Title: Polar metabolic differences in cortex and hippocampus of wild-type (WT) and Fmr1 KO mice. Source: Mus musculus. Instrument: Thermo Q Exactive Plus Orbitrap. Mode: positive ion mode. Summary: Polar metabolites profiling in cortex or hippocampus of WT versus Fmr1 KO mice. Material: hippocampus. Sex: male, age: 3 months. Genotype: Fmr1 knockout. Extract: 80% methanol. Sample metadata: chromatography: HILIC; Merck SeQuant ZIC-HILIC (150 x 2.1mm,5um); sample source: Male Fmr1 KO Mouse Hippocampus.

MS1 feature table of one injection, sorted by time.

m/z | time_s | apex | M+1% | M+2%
529.297 | 198 | 7.8e4 | - | -
151.039 | 198 | 7.7e4 | - | -
128.071 | 199 | 2.1e5 | - | -
85.011 | 199 | 1.8e5 | - | -
530.347 | 199 | 1.7e5 | - | -
887.561 | 199 | 1.2e5 | - | -
788.542 | 199 | 1.1e5 | - | -
366.213 | 199 | 1.0e5 | - | -
300.155 | 199 | 9.4e4 | - | -
105.070 | 199 | 7.3e4 | - | -
184.133 | 199 | 7.0e4 | - | -
286.338 | 201 | 1.6e5 | - | -
115.050 | 201 | 1.3e5 | - | -
198.112 | 201 | 1.2e5 | - | -
154.086 | 201 | 1.1e5 | - | -
107.086 | 201 | 9.5e4 | - | -
462.190 | 201 | 9.4e4 | - | -
921.497 | 201 | 6.5e4 | - | -
209.092 | 201 | 5.5e4 | - | -
270.279 | 201 | 5.1e4 | - | -
134.081 | 202 | 7.5e5 | - | -
84.045 | 202 | 2.6e5 | - | -
160.097 | 202 | 1.7e5 | - | -
353.195 | 202 | 1.1e5 | - | -
155.081 | 202 | 9.3e4 | - | -
427.254 | 202 | 8.4e4 | - | -
124.076 | 202 | 7.4e4 | - | -
360.212 | 202 | 6.5e4 | - | -
107.070 | 202 | 5.2e4 | - | -
232.145 | 203 | 1.8e5 | - | -
124.112 | 203 | 1.4e5 | - | -
434.195 | 203 | 1.3e5 | - | -
193.133 | 203 | 1.3e5 | - | -
240.142 | 203 | 1.1e5 | - | -
229.064 | 203 | 8.4e4 | - | -
708.510 | 203 | 8.3e4 | - | -
177.041 | 203 | 8.1e4 | - | -
171.121 | 203 | 7.2e4 | - | -
147.076 | 205 | 4.6e5 | - | -
176.128 | 205 | 2.7e5 | - | -
270.154 | 205 | 2.5e5 | - | -
151.061 | 205 | 2.4e5 | - | -
142.123 | 205 | 2.0e5 | - | -
122.081 | 205 | 1.9e5 | - | -
130.050 | 205 | 1.8e5 | - | -
316.186 | 205 | 1.6e5 | - | -
206.067 | 205 | 1.1e5 | - | -
183.101 | 205 | 1.0e5 | - | -
370.155 | 205 | 8.2e4 | - | -
236.095 | 205 | 8.1e4 | - | -
129.066 | 205 | 7.9e4 | - | -
878.815 | 205 | 7.1e4 | - | -
127.087 | 205 | 6.4e4 | - | -
86.006 | 205 | 6.1e4 | - | -
234.133 | 206 | 5.6e5 | - | -
276.195 | 206 | 3.0e5 | 31 | -
190.086 | 206 | 2.5e5 | - | -
140.082 | 206 | 2.1e5 | - | -
126.055 | 206 | 1.7e5 | - | -
229.118 | 206 | 1.6e5 | - | -
365.207 | 206 | 1.1e5 | - | -
503.319 | 206 | 9.4e4 | - | -
316.284 | 206 | 7.4e4 | - | -
113.035 | 208 | 7.2e5 | - | -
252.109 | 208 | 2.9e5 | - | -
102.037 | 208 | 1.4e5 | - | -
110.060 | 208 | 1.3e5 | - | -
313.175 | 208 | 1.2e5 | - | -
153.091 | 208 | 1.1e5 | - | -
174.149 | 208 | 1.1e5 | - | -
326.341 | 208 | 6.9e4 | - | -
111.081 | 208 | 6.1e4 | - | -
264.268 | 209 | 1.0e6 | 20 | -
104.107 | 209 | 9.2e5 | - | -
253.128 | 209 | 6.1e5 | 14 | -
119.086 | 209 | 4.2e5 | - | -
284.295 | 209 | 4.2e5 | - | -
369.151 | 209 | 3.9e5 | - | -
286.176 | 209 | 2.3e5 | - | -
186.076 | 209 | 2.0e5 | - | -
308.091 | 209 | 1.5e5 | - | -
91.029 | 209 | 1.1e5 | - | -
234.077 | 209 | 1.1e5 | - | -
371.192 | 209 | 1.0e5 | - | -
195.076 | 209 | 1.0e5 | - | -
120.056 | 209 | 1.0e5 | - | -
254.248 | 209 | 9.6e4 | - | -
400.243 | 209 | 8.3e4 | - | -
99.092 | 209 | 8.0e4 | - | -
147.065 | 209 | 6.2e4 | - | -
147.080 | 209 | 5.7e4 | - | -
711.594 | 209 | 5.5e4 | - | -
377.145 | 211 | 4.8e5 | - | -
233.150 | 211 | 3.3e5 | - | -
210.079 | 211 | 1.6e5 | - | -
212.103 | 211 | 1.5e5 | - | -
232.165 | 211 | 1.4e5 | - | -
235.137 | 211 | 8.8e4 | - | -
161.096 | 211 | 7.9e4 | - | -
206.102 | 211 | 7.1e4 | - | -
137.046 | 212 | 2.3e5 | - | -
242.284 | 212 | 1.2e5 | - | -
117.074 | 212 | 9.4e4 | - | -
383.192 | 212 | 8.0e4 | - | -
211.092 | 212 | 5.4e4 | - | -
156.138 | 212 | 5.3e4 | - | -
196.064 | 214 | 5.4e5 | - | -
263.106 | 214 | 1.9e5 | - | -
172.146 | 214 | 7.4e4 | - | -
81.070 | 214 | 6.7e4 | - | -
95.049 | 214 | 6.3e4 | - | -
151.061 | 215 | 5.0e5 | - | -
231.251 | 215 | 2.0e5 | - | -
664.456 | 215 | 1.7e5 | - | -
212.103 | 215 | 1.6e5 | - | -
87.056 | 215 | 1.6e5 | - | -
378.148 | 215 | 1.3e5 | - | -
111.056 | 215 | 1.1e5 | - | -
83.086 | 215 | 7.4e4 | - | -
206.118 | 215 | 6.6e4 | - | -
106.087 | 216 | 9.1e5 | - | -
81.034 | 216 | 3.2e5 | - | -
244.154 | 216 | 2.0e5 | - | -
934.007 | 216 | 8.4e4 | - | -
277.130 | 216 | 8.1e4 | - | -
132.089 | 216 | 7.8e4 | - | -
286.103 | 218 | 1.5e5 | - | -
185.092 | 218 | 1.2e5 | - | -
205.086 | 218 | 1.0e5 | - | -
167.074 | 218 | 8.8e4 | - | -
149.096 | 218 | 6.0e4 | - | -
286.139 | 218 | 5.9e4 | - | -
109.032 | 218 | 5.7e4 | - | -
253.118 | 218 | 5.6e4 | - | -
82.066 | 218 | 5.1e4 | - | -
172.152 | 219 | 8.9e5 | - | -
154.061 | 219 | 4.1e5 | - | -
154.123 | 219 | 2.2e5 | - | -
117.055 | 219 | 1.6e5 | - | -
158.081 | 219 | 1.3e5 | - | -
72.045 | 219 | 1.2e5 | - | -
101.060 | 219 | 1.1e5 | - | -
125.107 | 219 | 1.1e5 | - | -
343.197 | 219 | 1.0e5 | - | -
316.102 | 219 | 9.0e4 | - | -
222.079 | 219 | 8.6e4 | - | -
191.091 | 219 | 6.0e4 | - | -
726.586 | 219 | 5.8e4 | - | -
151.061 | 221 | 5.5e5 | - | -
171.138 | 221 | 9.9e4 | - | -
284.197 | 221 | 8.4e4 | - | -
230.158 | 221 | 5.3e4 | - | -
99.044 | 222 | 1.6e5 | - | -
129.102 | 222 | 1.1e5 | - | -
113.071 | 222 | 9.2e4 | - | -
119.049 | 222 | 7.0e4 | - | -
130.123 | 222 | 6.8e4 | - | -
98.984 | 224 | 8.0e5 | - | -
142.086 | 224 | 6.2e5 | - | -
241.105 | 224 | 1.6e5 | - | -
423.259 | 224 | 8.4e4 | - | -
140.011 | 224 | 7.6e4 | - | -
157.170 | 224 | 7.6e4 | - | -
226.128 | 224 | 5.7e4 | - | -
232.145 | 225 | 3.0e5 | - | -
204.123 | 225 | 2.4e5 | - | -
233.151 | 225 | 2.4e5 | - | -
294.144 | 225 | 1.9e5 | - | -
232.170 | 225 | 1.5e5 | - | -
680.479 | 225 | 1.0e5 | - | -
141.091 | 225 | 5.7e4 | - | -
121.040 | 226 | 5.4e5 | - | -
180.088 | 226 | 3.5e5 | - | -
98.072 | 226 | 1.3e5 | - | -
269.211 | 226 | 1.1e5 | - | -
529.517 | 226 | 1.0e5 | - | -
215.103 | 226 | 8.3e4 | - | -
194.085 | 228 | 8.2e5 | - | -
240.102 | 228 | 6.9e5 | - | -
114.092 | 228 | 6.0e5 | - | -
168.069 | 228 | 4.3e5 | - | -
228.232 | 228 | 2.8e5 | - | -
326.279 | 228 | 2.1e5 | - | -
278.038 | 228 | 1.8e5 | - | -
117.102 | 228 | 1.4e5 | - | -
124.076 | 228 | 1.0e5 | - | -
134.118 | 228 | 8.4e4 | - | -
256.081 | 228 | 8.1e4 | - | -
137.107 | 228 | 7.5e4 | - | -
101.108 | 228 | 6.7e4 | - | -
124.039 | 229 | 2.7e5 | - | -
232.166 | 229 | 2.6e5 | - | -
173.081 | 229 | 2.1e5 | - | -
268.153 | 229 | 1.8e5 | - | -
114.055 | 229 | 1.1e5 | - | -
128.107 | 229 | 9.5e4 | - | -
373.321 | 229 | 7.5e4 | - | -
558.560 | 231 | 4.5e5 | - | -
528.513 | 231 | 4.1e5 | - | -
94.065 | 231 | 1.5e5 | - | -
283.103 | 231 | 1.2e5 | - | -
98.097 | 231 | 1.2e5 | - | -
112.112 | 231 | 1.1e5 | - | -
184.181 | 231 | 1.0e5 | - | -
260.237 | 231 | 9.9e4 | - | -
182.190 | 231 | 8.2e4 | - | -
213.160 | 231 | 8.2e4 | - | -
123.080 | 231 | 8.1e4 | - | -
298.139 | 231 | 7.5e4 | - | -
150.055 | 232 | 1.0e6 | - | -
264.268 | 232 | 7.3e5 | - | -
172.112 | 232 | 4.2e5 | - | -
549.543 | 232 | 3.5e5 | - | -
85.029 | 232 | 3.3e5 | - | -
237.164 | 232 | 1.1e5 | - | -
312.129 | 234 | 5.1e5 | - | -
119.086 | 234 | 5.1e5 | - | -
272.598 | 234 | 1.6e5 | - | -
87.092 | 234 | 1.4e5 | - | -
258.242 | 234 | 1.2e5 | - | -
153.139 | 234 | 1.1e5 | - | -
280.162 | 234 | 9.8e4 | - | -
138.128 | 234 | 7.3e4 | - | -
168.065 | 237 | 8.1e5 | - | -
118.123 | 237 | 4.8e5 | - | -
169.061 | 237 | 4.4e5 | - | -
90.092 | 237 | 3.8e5 | - | -
183.186 | 237 | 3.3e5 | - | -
156.158 | 237 | 2.3e5 | - | -
144.102 | 237 | 2.1e5 | - | -
212.102 | 237 | 1.9e5 | - | -
197.128 | 237 | 1.8e5 | - | -
156.042 | 237 | 1.7e5 | - | -
131.064 | 237 | 1.6e5 | - | -
164.092 | 237 | 1.4e5 | - | -
86.097 | 238 | 7.8e5 | - | -
243.185 | 238 | 2.9e5 | - | -
114.128 | 238 | 2.8e5 | - | -
115.087 | 238 | 1.7e5 | - | -
73.077 | 238 | 1.4e5 | - | -
102.128 | 238 | 1.1e5 | - | -
268.148 | 239 | 5.8e5 | - | -
92.037 | 239 | 5.2e5 | - | -
74.061 | 239 | 1.6e5 | - | -
268.023 | 239 | 1.5e5 | - | -
152.070 | 239 | 1.3e5 | - | -
372.077 | 241 | 4.0e5 | - | -
132.102 | 241 | 2.6e5 | - | -
111.044 | 241 | 1.9e5 | - | -
163.096 | 241 | 1.8e5 | - | -
213.123 | 241 | 1.8e5 | - | -
171.153 | 241 | 1.3e5 | - | -
71.013 | 241 | 1.0e5 | - | -
268.080 | 242 | 8.3e5 | - | -
268.132 | 242 | 6.6e5 | - | -
463.160 | 242 | 5.6e5 | - | -
268.071 | 242 | 3.3e5 | - | -
310.176 | 242 | 1.6e5 | - | -
178.072 | 242 | 1.2e5 | - | -
264.268 | 244 | 8.4e5 | - | -
185.111 | 244 | 8.4e5 | - | -
531.532 | 244 | 5.8e5 | - | -
279.093 | 244 | 5.1e5 | - | -
136.056 | 244 | 2.6e5 | - | -
109.051 | 244 | 1.7e5 | - | -
181.064 | 244 | 1.4e5 | - | -
218.144 | 244 | 1.3e5 | - | -
129.055 | 244 | 1.3e5 | - | -
84.081 | 244 | 1.2e5 | - | -
119.035 | 245 | 9.8e5 | - | -
209.102 | 245 | 7.2e5 | - | -
271.598 | 245 | 3.8e5 | - | -
543.186 | 245 | 3.1e5 | - | -
136.067 | 245 | 2.7e5 | - | -
178.119 | 245 | 1.7e5 | - | -
239.149 | 245 | 1.7e5 | - | -
274.164 | 246 | 2.1e5 | - | -
172.042 | 246 | 1.4e5 | - | -
88.022 | 248 | 5.1e5 | - | -
480.194 | 248 | 3.4e5 | - | -
73.028 | 249 | 1.4e5 | - | -
312.191 | 251 | 2.3e5 | - | -
73.026 | 251 | 1.5e5 | - | -
268.127 | 252 | 7.4e5 | - | -
489.212 | 252 | 4.6e5 | - | -
355.135 | 252 | 3.0e5 | - | -
293.104 | 252 | 2.2e5 | - | -
502.316 | 252 | 1.7e5 | - | -
294.100 | 254 | 6.2e5 | - | -
136.067 | 254 | 3.6e5 | - | -
628.536 | 254 | 1.7e5 | - | -
134.118 | 254 | 1.5e5 | - | -
119.035 | 255 | 9.2e5 | - | -
257.113 | 255 | 3.1e5 | - | -
256.118 | 255 | 2.0e5 | - | -
81.045 | 255 | 1.8e5 | - | -
136.054 | 255 | 1.8e5 | - | -
231.251 | 255 | 1.3e5 | - | -
113.060 | 255 | 1.1e5 | - | -
94.040 | 255 | 7.6e4 | - | -
172.097 | 256 | 2.7e5 | - | -
156.102 | 256 | 2.2e5 | - | -
227.102 | 256 | 2.1e5 | - | -
171.153 | 256 | 1.2e5 | - | -
224.092 | 256 | 1.1e5 | - | -
160.133 | 258 | 6.9e5 | - | -
495.200 | 258 | 5.5e5 | 23 | -
92.037 | 258 | 4.7e5 | - | -
90.055 | 258 | 4.5e5 | - | -
189.123 | 258 | 3.3e5 | - | -
212.103 | 258 | 3.0e5 | - | -
222.116 | 258 | 2.8e5 | - | -
215.154 | 259 | 9.2e5 | - | -
264.268 | 259 | 7.2e5 | - | -
185.111 | 259 | 6.7e5 | - | -
144.982 | 259 | 6.5e5 | - | -
104.107 | 259 | 6.5e5 | - | -
260.160 | 259 | 5.2e5 | - | -
170.081 | 259 | 3.4e5 | - | -
268.054 | 259 | 2.8e5 | - | -
284.295 | 259 | 2.7e5 | - | -
180.102 | 259 | 2.5e5 | - | -
494.203 | 259 | 2.1e5 | - | -
728.601 | 259 | 1.6e5 | - | -
549.543 | 259 | 1.6e5 | - | -
183.185 | 259 | 1.5e5 | - | -
371.081 | 259 | 1.3e5 | - | -
171.138 | 259 | 1.2e5 | - | -
220.138 | 259 | 1.2e5 | - | -
119.049 | 259 | 1.1e5 | - | -
136.075 | 259 | 1.1e5 | - | -
124.076 | 261 | 1.5e5 | - | -
144.138 | 261 | 9.8e4 | - | -
432.191 | 261 | 9.2e4 | - | -
112.051 | 262 | 7.7e5 | - | -
136.056 | 262 | 4.2e5 | - | -
74.061 | 262 | 3.7e5 | - | -
343.197 | 262 | 1.8e5 | - | -
111.056 | 262 | 1.2e5 | - | -
99.056 | 262 | 1.1e5 | - | -
141.066 | 264 | 1.0e6 | - | -
219.134 | 264 | 8.1e5 | 16 | -
90.055 | 264 | 6.7e5 | - | -
119.086 | 264 | 4.6e5 | - | -
258.108 | 264 | 2.1e5 | - | -
136.070 | 264 | 1.5e5 | - | -
558.560 | 264 | 1.4e5 | - | -
176.037 | 264 | 1.3e5 | - | -
258.243 | 264 | 1.2e5 | - | -
104.071 | 265 | 6.3e5 | - | -
112.062 | 265 | 2.6e5 | - | -
164.092 | 265 | 1.1e5 | - | -
116.107 | 266 | 3.2e5 | - | -
115.123 | 266 | 3.2e5 | - | -
123.040 | 266 | 2.3e5 | - | -
218.149 | 266 | 1.9e5 | - | -
240.142 | 266 | 1.1e5 | - | -
232.190 | 266 | 1.0e5 | - | -
157.134 | 266 | 1.0e5 | - | -
145.097 | 266 | 7.9e4 | - | -
191.048 | 268 | 6.4e5 | - | -
271.092 | 268 | 4.1e5 | - | -
310.176 | 268 | 2.1e5 | - | -
256.081 | 268 | 1.1e5 | - | -
245.118 | 268 | 1.1e5 | - | -
137.046 | 269 | 8.9e5 | - | -
97.076 | 269 | 3.6e5 | - | -
221.115 | 269 | 2.9e5 | - | -
157.170 | 269 | 2.4e5 | - | -
98.072 | 269 | 2.2e5 | - | -
258.073 | 269 | 1.9e5 | - | -
178.119 | 269 | 1.5e5 | - | -
243.103 | 269 | 1.5e5 | - | -
112.095 | 269 | 1.3e5 | - | -
126.055 | 269 | 1.3e5 | - | -
83.061 | 269 | 1.2e5 | - | -
123.081 | 269 | 1.2e5 | - | -
171.100 | 269 | 1.1e5 | - | -
112.087 | 269 | 9.7e4 | - | -
90.018 | 269 | 8.6e4 | - | -
168.069 | 269 | 7.3e4 | - | -
186.222 | 269 | 6.4e4 | - | -
104.071 | 271 | 6.7e5 | - | -
136.067 | 271 | 4.4e5 | - | -
236.113 | 271 | 2.0e5 | - | -
167.045 | 271 | 1.4e5 | - | -
920.995 | 271 | 1.1e5 | - | -
280.162 | 271 | 1.1e5 | - | -
140.011 | 271 | 1.0e5 | - | -
365.207 | 271 | 8.6e4 | - | -
112.040 | 271 | 7.7e4 | - | -
230.138 | 272 | 5.8e5 | - | -
220.129 | 272 | 5.6e5 | - | -
217.118 | 272 | 4.9e5 | 24 | -
246.114 | 272 | 4.0e5 | - | -
160.097 | 272 | 3.1e5 | - | -
210.196 | 272 | 2.9e5 | - | -
218.149 | 272 | 2.7e5 | - | -
159.076 | 272 | 2.6e5 | - | -
324.091 | 272 | 2.5e5 | - | -
